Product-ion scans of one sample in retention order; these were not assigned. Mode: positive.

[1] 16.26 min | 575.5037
1. 135.1162,209
2. 137.0635,91
3. 147.1941,86
4. 149.1075,283
5. 151.1802,81
6. 159.1507,70
7. 161.1541,135
8. 163.1031,225
9. 173.1441,65
10. 175.1385,166
11. 177.1002,127
12. 189.1114,77
13. 219.1693,239
14. 227.1458,62
15. 237.1788,413
16. 239.0900,207
17. 245.2083,357
18. 247.1702,153
19. 263.1567,638
20. 265.2267,557
21. 301.1607,92
22. 311.1994,239
23. 313.2370,836
24. 319.2132,1000
25. 339.2164,560
26. 483.4637,77
27. 501.5456,364
28. 519.3376,71

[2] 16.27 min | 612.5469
1. 312.2318,18
2. 313.2098,62
3. 314.3355,75
4. 315.2751,50
5. 327.1754,304
6. 332.1417,13
7. 337.2872,22
8. 338.2499,43
9. 339.3162,50
10. 340.2929,22
11. 341.2050,54
12. 355.0804,41
13. 355.9773,22
14. 357.0204,106
15. 437.3181,42
16. 451.2771,1000
17. 451.8387,11
18. 465.3002,35
19. 576.4041,30
20. 577.3987,208
21. 594.1635,18
22. 595.3011,248

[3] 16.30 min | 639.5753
1. 269.2418,14
2. 301.3090,11
3. 313.2249,166
4. 327.1410,579
5. 335.1305,83
6. 361.2871,31
7. 382.6575,32
8. 383.1665,1000
9. 478.2512,11

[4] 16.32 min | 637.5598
1. 154.9195,22
2. 192.1684,31
3. 221.2250,21
4. 297.9090,20
5. 311.3321,103
6. 314.9506,14
7. 327.1809,59
8. 337.3360,97
9. 338.2495,142
10. 339.4023,60
11. 340.3230,78
12. 367.2185,91
13. 375.2670,19
14. 384.0776,20
15. 504.8125,28
16. 560.6550,41
17. 602.4816,888
18. 608.9437,11
19. 619.5831,47
20. 620.3679,1000

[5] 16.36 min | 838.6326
1. 197.9715,77
2. 285.2295,37
3. 341.1876,75
4. 475.3586,38
5. 492.0130,40
6. 493.0889,36
7. 506.5038,235
8. 524.4602,145
9. 526.3638,681
10. 528.3420,68
11. 549.4700,71
12. 552.4485,1000
13. 554.5399,250
14. 572.3636,340
15. 599.2423,75
16. 654.1444,62
17. 654.6514,53
18. 655.9083,122
19. 666.1895,43
20. 694.7458,68
21. 695.7753,48
22. 696.7329,96
23. 715.8225,36
24. 778.1985,380
25. 779.7075,53
26. 792.8318,99
27. 802.2382,130
28. 821.7163,107

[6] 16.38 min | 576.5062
1. 135.1092,259
2. 147.1140,144
3. 149.1644,276
4. 161.1554,151
5. 163.1120,239
6. 175.1355,182
7. 177.1223,115
8. 189.1398,125
9. 219.1097,183
10. 237.1958,447
11. 238.2031,143
12. 239.1074,211
13. 245.1830,361
14. 247.2277,149
15. 263.1721,657
16. 264.1583,247
17. 265.1550,443
18. 266.2049,139
19. 301.2430,125
20. 311.1945,180
21. 313.2076,650
22. 314.2398,300
23. 319.2216,1000
24. 320.1829,369
25. 339.2339,414
26. 340.2620,240
27. 501.3517,221
28. 502.4139,194

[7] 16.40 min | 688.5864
1. 266.9506,37
2. 267.9557,57
3. 269.1334,118
4. 282.9654,53
5. 331.3189,51
6. 337.3204,51
7. 339.3636,25
8. 341.2694,72
9. 342.9679,150
10. 345.0464,73
11. 357.1411,96
12. 357.9521,35
13. 359.3854,150
14. 369.1818,24
15. 374.7273,23
16. 428.7273,22
17. 430.1128,134
18. 430.9611,577
19. 432.1014,256
20. 432.9949,1000
21. 470.0000,19
22. 477.1818,20
23. 545.7629,56
24. 586.5082,49
25. 611.8696,44
26. 671.5942,214

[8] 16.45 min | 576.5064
1. 135.0951,218
2. 147.0800,111
3. 149.1326,246
4. 161.1035,149
5. 163.1460,220
6. 175.1246,142
7. 177.1389,131
8. 189.1353,108
9. 219.1714,160
10. 237.1605,365
11. 238.1917,111
12. 239.0909,202
13. 245.1650,336
14. 247.2099,131
15. 263.2095,606
16. 264.2145,185
17. 265.2032,419
18. 266.1893,134
19. 301.2270,113
20. 311.1923,147
21. 313.1998,589
22. 314.2430,224
23. 319.2006,1000
24. 320.1874,270
25. 339.2444,423
26. 340.2537,123
27. 501.4119,206
28. 502.4270,159

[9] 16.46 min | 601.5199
1. 147.0587,59
2. 149.1116,79
3. 161.1824,69
4. 163.1228,72
5. 175.1342,86
6. 177.1102,48
7. 189.1419,41
8. 191.1575,42
9. 245.1719,189
10. 247.2208,109
11. 263.1895,286
12. 265.1572,327
13. 301.2815,52
14. 313.2963,55
15. 319.2204,404
16. 321.2250,72
17. 327.2094,228
18. 328.1851,201
19. 335.1913,50
20. 337.2398,125
21. 339.2285,347
22. 439.3193,551
23. 440.3249,1000
24. 489.4178,44
25. 509.3912,165
26. 527.4036,327
27. 545.4223,338
28. 583.4415,101

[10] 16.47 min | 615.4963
1. 257.1434,17
2. 303.1455,271
3. 305.1608,38
4. 311.2867,38
5. 313.1906,254
6. 314.2121,27
7. 315.1939,41
8. 316.1398,17
9. 328.2657,16
10. 329.0506,14
11. 333.2185,80
12. 335.1584,188
13. 337.2537,232
14. 339.1582,150
15. 341.2591,45
16. 356.2246,21
17. 359.1573,1000
18. 361.1841,184
19. 383.9313,14
20. 452.2534,40
21. 453.3612,64
22. 454.5158,15
23. 550.4838,83
24. 551.7896,25
25. 578.0811,16
26. 579.4761,47
27. 596.4523,74
28. 597.3322,103

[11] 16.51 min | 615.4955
1. 277.1440,32
2. 303.1299,294
3. 311.2899,63
4. 313.2572,156
5. 314.2567,13
6. 315.3629,15
7. 327.2453,12
8. 328.2465,12
9. 329.1325,19
10. 331.9357,11
11. 333.1699,82
12. 335.2631,107
13. 337.2118,192
14. 339.2194,104
15. 341.1466,45
16. 359.2011,1000
17. 361.2225,182
18. 451.3570,13
19. 452.3575,21
20. 453.2970,48
21. 454.2298,12
22. 550.5399,72
23. 551.7551,49
24. 577.2842,12
25. 577.9617,14
26. 579.6080,51
27. 596.3817,51
28. 597.3745,42

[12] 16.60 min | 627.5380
1. 327.1550,145
2. 328.1850,123
3. 341.3118,12
4. 465.3393,334
5. 466.3208,1000
6. 610.3486,146

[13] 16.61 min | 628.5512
1. 185.0564,28
2. 186.0990,50
3. 188.2185,38
4. 213.1942,49
5. 227.1369,25
6. 250.1712,75
7. 264.0060,137
8. 294.1461,22
9. 311.3695,42
10. 329.3207,167
11. 334.3213,47
12. 340.4099,58
13. 345.2243,87
14. 348.3542,80
15. 350.2504,68
16. 367.3678,42
17. 465.3682,77
18. 466.4851,207
19. 467.3614,1000
20. 495.5862,33
21. 516.5830,26
22. 519.5265,60
23. 536.6827,308
24. 544.1823,217
25. 554.5084,186
26. 571.4472,91
27. 610.5619,327
28. 611.7105,60

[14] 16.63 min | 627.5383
1. 327.1759,180
2. 328.1642,155
3. 464.7560,11
4. 465.3381,517
5. 466.3163,1000
6. 609.2693,23
7. 610.2926,127

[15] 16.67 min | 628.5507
1. 327.1730,112
2. 328.2162,218
3. 329.1905,145
4. 439.1980,11
5. 465.3037,208
6. 466.3769,706
7. 467.3394,1000
8. 610.4844,55
9. 611.4390,139

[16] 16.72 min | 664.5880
1. 189.1221,52
2. 271.3220,40
3. 351.0482,64
4. 407.2140,156
5. 496.3636,20
6. 551.4088,69
7. 552.2440,374
8. 607.2432,224
9. 608.3115,1000
10. 647.5219,260

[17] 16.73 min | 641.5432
1. 209.2307,11
2. 293.3167,19
3. 303.1811,205
4. 305.2531,73
5. 311.3443,25
6. 313.1912,24
7. 329.1821,40
8. 337.2878,214
9. 339.2029,188
10. 359.1600,1000
11. 361.1308,337
12. 363.2234,16
13. 385.1531,169
14. 623.0895,13
15. 623.6904,10

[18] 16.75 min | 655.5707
1. 172.9846,46
2. 184.9455,14
3. 199.1729,32
4. 260.1938,62
5. 269.2964,117
6. 293.3643,39
7. 317.2743,22
8. 327.1906,39
9. 329.3191,19
10. 343.2883,137
11. 349.2586,44
12. 369.3127,1000
13. 466.6823,16
14. 489.3822,67
15. 511.1746,265
16. 637.6735,87

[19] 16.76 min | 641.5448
1. 213.2007,19
2. 303.2368,352
3. 305.3047,52
4. 311.2889,21
5. 313.2849,56
6. 329.2766,47
7. 337.1444,271
8. 339.2552,234
9. 359.1753,1000
10. 361.1588,407
11. 363.4219,18
12. 369.3867,15
13. 384.3258,10
14. 385.1723,159
15. 622.4498,13
16. 623.3999,29

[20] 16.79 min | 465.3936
1. 107.1085,21
2. 109.1463,113
3. 111.1061,22
4. 121.1309,115
5. 125.1168,15
6. 127.0441,324
7. 135.1029,179
8. 139.0519,24
9. 149.1207,98
10. 151.0724,55
11. 153.1504,33
12. 163.1246,59
13. 167.1336,18
14. 173.0772,19
15. 177.1351,30
16. 185.1425,11
17. 191.1229,17
18. 195.1492,12
19. 201.0883,62
20. 205.2053,19
21. 209.1756,11
22. 247.2115,267
23. 265.1832,1000
24. 303.1622,20
25. 321.1781,87
26. 391.2589,70
27. 409.2508,12

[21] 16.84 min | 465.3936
1. 109.1246,108
2. 111.1262,32
3. 121.0975,130
4. 123.1347,49
5. 125.0757,15
6. 127.0688,292
7. 131.1490,12
8. 135.1130,178
9. 137.1107,36
10. 139.0946,23
11. 149.1501,108
12. 151.1384,59
13. 153.0976,33
14. 163.1346,61
15. 165.1045,39
16. 167.0532,11
17. 173.1932,11
18. 177.1347,33
19. 191.1236,24
20. 201.1217,70
21. 205.1164,15
22. 209.1276,15
23. 247.2004,236
24. 265.1931,1000
25. 303.2121,15
26. 321.2314,89
27. 391.2741,88
28. 409.3087,13

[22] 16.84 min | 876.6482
1. 548.2009,89
2. 550.3852,246
3. 566.5131,130
4. 568.1445,40
5. 575.5272,50
6. 576.5418,85
7. 577.5604,1000
8. 578.3701,18
9. 579.6054,47
10. 601.7740,16
11. 602.3262,40
12. 602.8694,59
13. 603.5671,452
14. 604.7231,18
15. 605.6487,22
16. 693.3979,42
17. 841.8000,21
18. 858.6810,17
19. 859.4505,196
20. 859.9783,78

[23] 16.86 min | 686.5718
1. 207.1157,18
2. 221.0507,40
3. 267.0501,35
4. 267.9429,18
5. 268.9911,31
6. 283.1761,18
7. 293.1819,37
8. 295.2325,61
9. 311.2005,47
10. 313.2054,151
11. 339.2440,1000
12. 341.1122,468
13. 341.9595,118
14. 342.9451,206
15. 355.0310,85
16. 356.0266,69
17. 356.9716,153
18. 358.4342,18
19. 359.6939,18
20. 385.2290,34
21. 387.2405,109
22. 428.9747,434
23. 430.0043,323
24. 430.9240,845
25. 444.8620,21
26. 446.8894,34
27. 651.4301,129
28. 669.4059,586

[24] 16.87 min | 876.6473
1. 264.3127,15
2. 531.3091,16
3. 548.4725,120
4. 550.4047,222
5. 566.4067,147
6. 567.7825,27
7. 568.4391,75
8. 575.3345,221
9. 575.9042,22
10. 576.4628,385
11. 577.4714,940
12. 578.5613,198
13. 601.2310,162
14. 602.3862,735
15. 603.4583,1000
16. 604.5792,78
17. 605.6717,12
18. 606.6168,33
19. 620.5845,16
20. 740.0059,17
21. 817.4113,20
22. 840.6896,87
23. 841.5344,38
24. 858.0862,66
25. 858.6854,379
26. 859.4650,219
27. 859.9967,41

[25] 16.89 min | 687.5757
1. 207.9351,20
2. 221.0764,50
3. 222.9881,27
4. 267.0168,45
5. 268.0659,36
6. 269.0157,31
7. 270.0302,25
8. 281.9917,28
9. 283.1454,21
10. 284.0656,20
11. 340.1503,31
12. 340.9856,133
13. 342.0110,251
14. 342.9909,274
15. 343.9791,220
16. 354.9933,87
17. 356.0023,111
18. 356.9859,184
19. 357.9786,181
20. 360.3175,24
21. 428.9841,330
22. 430.0002,687
23. 430.9626,822
24. 431.9225,1000
25. 446.8776,18
26. 447.8238,30
27. 669.7650,24
28. 670.5067,33

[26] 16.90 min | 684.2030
1. 207.1007,18
2. 221.0605,39
3. 266.9699,46
4. 281.0857,29
5. 294.8930,12
6. 324.9102,19
7. 340.9661,348
8. 355.0081,205
9. 370.8044,11
10. 428.9236,1000
11. 444.8193,31

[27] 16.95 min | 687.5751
1. 190.9336,18
2. 207.0859,21
3. 222.1672,35
4. 252.9828,20
5. 267.0126,56
6. 269.1242,18
7. 280.9961,29
8. 282.1712,26
9. 283.0935,24
10. 283.8846,18
11. 295.0877,20
12. 339.2821,42
13. 341.0750,173
14. 341.9652,248
15. 342.9839,304
16. 344.0433,189
17. 355.0713,70
18. 356.0025,160
19. 357.0073,141
20. 357.9016,85
21. 360.7536,22
22. 428.4157,19
23. 428.9390,239
24. 429.9889,598
25. 431.0328,679
26. 431.9814,1000
27. 446.8671,20
28. 670.4833,37

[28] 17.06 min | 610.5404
1. 327.2636,302
2. 328.2607,184
3. 354.9971,34
4. 383.0396,19
5. 465.4337,193
6. 466.4447,1000
7. 575.5455,12
8. 603.1329,30

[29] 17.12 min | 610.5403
1. 281.0205,167
2. 327.3395,185
3. 328.2835,452
4. 343.0508,27
5. 354.4124,27
6. 354.9733,718
7. 371.1361,17
8. 415.0035,69
9. 465.3299,343
10. 466.3347,1000
11. 488.7693,42
12. 517.2357,26

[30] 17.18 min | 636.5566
1. 261.1982,15
2. 271.2800,15
3. 289.3106,49
4. 313.2612,93
5. 317.3054,11
6. 335.3695,12
7. 337.2048,269
8. 339.2985,263
9. 363.3326,57
10. 601.4675,1000
11. 618.6873,96
12. 619.4462,928

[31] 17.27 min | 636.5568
1. 324.3636,39
2. 337.0507,99
3. 339.1678,181
4. 415.2322,105
5. 453.0511,157
6. 454.4955,126
7. 544.6364,51
8. 559.4545,38
9. 601.5811,1000
10. 619.3201,608
11. 619.9155,153

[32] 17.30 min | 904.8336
1. 575.4438,76
2. 576.9180,25
3. 577.4510,640
4. 603.4722,458
5. 604.5892,17
6. 605.4717,1000
7. 607.4826,53
8. 631.4634,654
9. 633.4478,36
10. 836.4377,13
11. 869.7584,12
12. 887.4778,161
13. 887.9971,35

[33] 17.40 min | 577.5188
1. 137.1191,52
2. 139.1717,10
3. 153.1902,21
4. 158.9029,12
5. 163.1098,46
6. 165.0419,62
7. 173.1029,13
8. 177.1233,29
9. 179.1042,22
10. 191.1918,35
11. 221.0539,45
12. 223.2631,17
13. 237.1618,14
14. 239.0698,308
15. 247.2337,271
16. 264.2758,46
17. 265.1950,1000
18. 295.2064,19
19. 297.1222,17
20. 311.3527,16
21. 313.2071,290
22. 321.2191,121
23. 323.2797,17
24. 503.4157,124
25. 521.3508,18
26. 559.3615,20

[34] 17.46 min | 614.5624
1. 313.2348,85
2. 314.2094,118
3. 315.3164,68
4. 327.1983,271
5. 339.2888,54
6. 340.2359,122
7. 341.2151,175
8. 355.2518,12
9. 357.0108,14
10. 359.1194,12
11. 425.2634,25
12. 439.2841,121
13. 453.2946,1000
14. 578.4733,137
15. 579.4543,242
16. 596.1827,104
17. 597.2568,300

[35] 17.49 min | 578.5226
1. 135.1323,125
2. 139.0454,18
3. 149.1475,113
4. 152.1016,17
5. 153.1376,35
6. 165.1057,61
7. 166.1059,16
8. 173.0868,22
9. 177.1922,37
10. 187.0758,18
11. 191.1357,36
12. 221.1358,39
13. 238.9946,256
14. 240.0957,70
15. 247.2387,270
16. 248.2072,82
17. 265.1830,1000
18. 266.1954,261
19. 295.2466,18
20. 297.2638,36
21. 298.2939,16
22. 303.1584,26
23. 313.2357,251
24. 314.2475,113
25. 321.2208,110
26. 322.3142,51
27. 503.4429,68
28. 504.4068,59

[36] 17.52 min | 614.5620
1. 250.2458,13
2. 262.3020,22
3. 313.2174,106
4. 314.1935,136
5. 315.2910,46
6. 327.1423,243
7. 339.2132,89
8. 340.2462,123
9. 341.2556,178
10. 355.3928,17
11. 357.0914,11
12. 425.3870,32
13. 439.3499,160
14. 452.8046,66
15. 453.3123,1000
16. 578.3835,273
17. 579.4296,169
18. 596.1286,211
19. 596.6928,57
20. 597.3527,184

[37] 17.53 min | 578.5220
1. 135.1462,114
2. 137.1424,61
3. 139.0413,24
4. 149.1092,154
5. 150.1526,24
6. 151.1341,88
7. 153.1434,35
8. 163.1076,74
9. 165.1158,73
10. 177.1162,38
11. 191.1727,34
12. 221.1582,33
13. 223.1189,25
14. 237.1741,21
15. 239.0372,344
16. 240.0747,80
17. 247.2018,296
18. 248.2081,78
19. 265.2022,1000
20. 266.1719,289
21. 297.2059,44
22. 303.2549,23
23. 313.2200,271
24. 314.2252,80
25. 321.2289,150
26. 322.2233,59
27. 503.4294,80
28. 504.4956,63

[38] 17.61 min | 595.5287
1. 162.9733,15
2. 177.1669,11
3. 199.1003,14
4. 239.2032,152
5. 247.2212,92
6. 257.1243,237
7. 265.1900,156
8. 283.0988,76
9. 313.1641,924
10. 321.3499,16
11. 338.6949,43
12. 339.2325,988
13. 521.3787,12
14. 577.3970,1000

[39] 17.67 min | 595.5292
1. 164.8295,15
2. 167.0725,33
3. 209.1740,30
4. 227.2858,14
5. 239.1692,128
6. 257.2180,206
7. 265.2183,152
8. 283.1378,148
9. 296.2953,10
10. 297.2321,17
11. 311.3027,17
12. 313.1913,807
13. 313.8321,28
14. 339.2235,969
15. 521.1666,20
16. 577.4501,1000

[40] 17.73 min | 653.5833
1. 169.1308,177
2. 173.1173,240
3. 175.1349,176
4. 185.2256,193
5. 199.2049,281
6. 265.2942,215
7. 269.1878,303
8. 293.3161,179
9. 295.2732,169
10. 297.2844,484
11. 313.3157,1000
12. 315.2422,367
13. 323.2661,195
14. 327.1477,274
15. 339.3482,516
16. 341.2977,291
17. 353.3187,200
18. 355.2960,325
19. 356.2893,295
20. 367.3748,766
21. 371.3404,508
22. 463.3935,212
23. 464.2779,606
24. 492.4626,719
25. 561.6735,388
26. 579.5521,443
27. 597.5437,188
28. 635.5173,238

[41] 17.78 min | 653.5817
1. 171.1960,193
2. 183.2313,142
3. 185.0788,214
4. 199.1949,143
5. 201.2259,162
6. 227.2260,192
7. 249.2724,131
8. 269.1815,176
9. 295.3423,450
10. 313.3247,1000
11. 323.3929,274
12. 327.2787,307
13. 339.2819,518
14. 341.3619,297
15. 355.3362,255
16. 356.3950,410
17. 367.2999,682
18. 371.4096,230
19. 397.3003,225
20. 463.4499,168
21. 464.4512,690
22. 491.4761,250
23. 492.3602,749
24. 561.5366,250
25. 579.5046,190
26. 597.6167,474
27. 635.5387,438
28. 636.5135,150

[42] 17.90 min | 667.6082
1. 187.0917,39
2. 327.1158,632
3. 329.1775,45
4. 341.3886,275
5. 363.2870,244
6. 383.3017,1000
7. 385.4017,34
8. 437.2643,46
9. 467.2360,30
10. 492.4694,55
11. 611.3622,37
12. 649.4648,49

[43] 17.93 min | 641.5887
1. 161.0771,27
2. 287.3293,21
3. 303.3137,63
4. 305.3626,21
5. 311.3097,25
6. 313.2245,24
7. 328.4023,31
8. 329.2634,27
9. 338.9319,72
10. 340.2426,177
11. 341.2836,450
12. 342.3013,223
13. 354.1708,24
14. 355.2996,48
15. 359.2269,27
16. 361.2854,27
17. 369.3774,29
18. 452.3650,57
19. 465.3471,202
20. 466.4207,562
21. 479.3479,267
22. 480.4335,1000
23. 549.6014,57
24. 604.4603,22
25. 606.5109,255
26. 622.8333,23
27. 624.0668,457
28. 624.6670,217

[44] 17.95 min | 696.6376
1. 311.3183,140
2. 371.2727,32
3. 397.3138,134
4. 577.3636,37
5. 661.5176,686
6. 679.6110,1000
7. 680.1818,32

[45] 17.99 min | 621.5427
1. 163.1783,12
2. 177.1038,22
3. 247.2668,56
4. 265.1825,96
5. 283.2219,86
6. 291.2697,11
7. 307.2480,19
8. 321.2741,25
9. 323.3626,12
10. 337.1700,24
11. 339.2214,460
12. 341.0103,37
13. 389.4443,28
14. 403.4317,19
15. 431.4806,16
16. 435.3604,12
17. 511.4623,87
18. 528.7428,19
19. 529.3922,473
20. 547.5346,167
21. 585.4402,62
22. 603.4457,1000

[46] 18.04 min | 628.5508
1. 262.2413,156
2. 264.2994,26
3. 280.2700,12
4. 327.1617,287
5. 328.1936,53
6. 341.2955,38
7. 355.2077,116
8. 439.3078,187
9. 465.3064,94
10. 466.3428,314
11. 467.3458,1000
12. 598.4766,15
13. 609.7079,11
14. 610.5187,132

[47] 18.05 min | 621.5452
1. 177.2296,13
2. 219.1791,15
3. 245.2809,16
4. 247.3006,34
5. 265.2519,119
6. 283.2487,43
7. 291.3192,21
8. 321.2090,17
9. 339.2097,359
10. 341.2018,19
11. 347.2215,18
12. 389.3678,19
13. 393.2209,12
14. 423.5210,16
15. 511.4298,86
16. 529.3885,437
17. 547.5323,190
18. 585.2430,38
19. 603.4422,1000

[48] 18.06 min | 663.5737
1. 176.1818,28
2. 181.0909,27
3. 237.1818,24
4. 258.1818,26
5. 276.3191,56
6. 308.3636,32
7. 325.9669,62
8. 332.1818,32
9. 333.3636,22
10. 352.3623,76
11. 353.3152,113
12. 354.4380,270
13. 355.3797,185
14. 367.3107,45
15. 368.3201,73
16. 407.2690,107
17. 410.1818,27
18. 513.9833,103
19. 523.5851,56
20. 539.6335,66
21. 551.3074,291
22. 566.6611,125
23. 584.7654,338
24. 603.7756,52
25. 607.2227,1000
26. 628.3597,114
27. 645.8225,100
28. 646.4960,190

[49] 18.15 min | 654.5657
1. 327.2025,56
2. 355.2512,398
3. 383.3961,11
4. 437.2767,13
5. 464.7577,22
6. 465.3163,870
7. 493.3357,1000
8. 637.3139,149

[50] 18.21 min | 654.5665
1. 327.1932,45
2. 355.2292,410
3. 383.3338,11
4. 437.2962,15
5. 465.3339,936
6. 493.2993,1000
7. 637.3524,177

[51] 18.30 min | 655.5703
1. 327.1813,33
2. 328.1893,32
3. 339.2337,12
4. 354.7117,11
5. 355.2761,261
6. 356.2654,295
7. 438.2538,13
8. 465.3300,369
9. 466.3466,862
10. 493.3501,317
11. 494.3737,1000
12. 637.4166,18
13. 638.3419,189

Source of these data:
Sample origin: Mus musculus
Instrument: LTQ-FT Thermo Scientific
Study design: Lipid droplets were isolated from hepatocytes of mice that were fed normal chow, fasted, or fed a high-fat diet. Lipidomic profiles of triacylglycerols and phospholipids were compared to see how nutritional stress changes the lipid droplet lipidome.
Method: phospholipid positive mode LC-MS, FT-ICR
Treatment: fed high-fat diet
Material: hepatocyte lipid droplets
Genotype: wild type
Project: MetaboLights MTBLS26 - GNPS Lipidomic analysis of lipid droplets from murine hepatocytes reveals distinct signatures for nutritional stress.
Keywords: murine
